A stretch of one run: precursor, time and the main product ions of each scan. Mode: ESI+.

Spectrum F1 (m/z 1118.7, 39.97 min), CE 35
strong (>30%): 682.2 827.4 961.0 1070.9 1091.2 1091.8
medium (5-30%): 844.4 956.3

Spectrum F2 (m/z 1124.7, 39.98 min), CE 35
strong (>30%): 1065.7 1066.7
medium (5-30%): 994.7 995.6 1105.7 1106.7
weak (<5%): 863.5 898.5 1037.8 1038.7 1095.7 1096.7

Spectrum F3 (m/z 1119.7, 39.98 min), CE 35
strong (>30%): 404.1 499.4 525.1 1087.6 1091.6
medium (5-30%): 577.1 678.8 736.8 863.4 957.3 1005.7 1020.6 1073.5 1075.8

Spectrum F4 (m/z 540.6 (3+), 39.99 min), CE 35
strong (>30%): 164.5 218.9 321.3 412.2 440.3 505.7 522.6 523.2 679.9
medium (5-30%): 239.1 283.3 284.2 305.2 310.2 366.1 375.2 383.5 393.0 408.5 419.2 466.4 494.4

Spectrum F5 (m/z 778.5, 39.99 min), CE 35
strong (>30%): 500.3 518.2
medium (5-30%): 271.2 281.2 313.6 345.1 475.4 495.5 504.5 511.7 514.0 540.1 593.4 598.3 603.2 616.2 665.4 666.2 667.1 680.6 704.4 712.5 722.8 727.3 732.2 742.2 760.3 778.2

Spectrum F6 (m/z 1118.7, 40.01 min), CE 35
strong (>30%): 448.5 524.5 825.5 1008.5
medium (5-30%): 503.2 956.5 1091.7 1100.4

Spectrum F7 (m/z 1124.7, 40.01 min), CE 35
strong (>30%): 1065.7 1066.6
medium (5-30%): 994.6 995.6 1105.7 1106.7
weak (<5%): 863.5 864.5 1037.7 1038.7 1095.6 1096.6

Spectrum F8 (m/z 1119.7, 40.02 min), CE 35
strong (>30%): 610.4 669.3 752.9 796.0 798.5 893.5 948.8 1013.1 1075.4
medium (5-30%): 665.1 667.4 681.2 706.7 918.5 1054.9

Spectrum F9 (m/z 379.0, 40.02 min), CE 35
strong (>30%): 310.0 311.0

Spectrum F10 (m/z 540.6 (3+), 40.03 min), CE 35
strong (>30%): 197.3 255.1 267.1 273.5 289.1 441.3 512.0 523.3 579.4 680.2 736.4 809.7
medium (5-30%): 211.3 221.4 231.2 277.6 327.3 328.3 351.5 385.2 439.1 465.4 476.2 496.3 505.3 514.3

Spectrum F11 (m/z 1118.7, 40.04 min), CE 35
strong (>30%): 583.5 599.5 666.2 697.7 708.9 794.2 849.8 1056.3
medium (5-30%): 928.6

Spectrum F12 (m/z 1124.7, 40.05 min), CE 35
strong (>30%): 1065.7 1066.6
medium (5-30%): 994.6 995.7 1105.7 1106.6
weak (<5%): 863.5 1037.7 1038.7 1095.6 1096.6

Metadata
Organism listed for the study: Brassica oleracea var. capitata
Acquired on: LTQ-FT (Thermo Fisher Scientific)
Sample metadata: organism: Brassica oleracea var. capitata; tissue: leaf; cultivar: YR Seisyun; treatment: 6t compost
Title: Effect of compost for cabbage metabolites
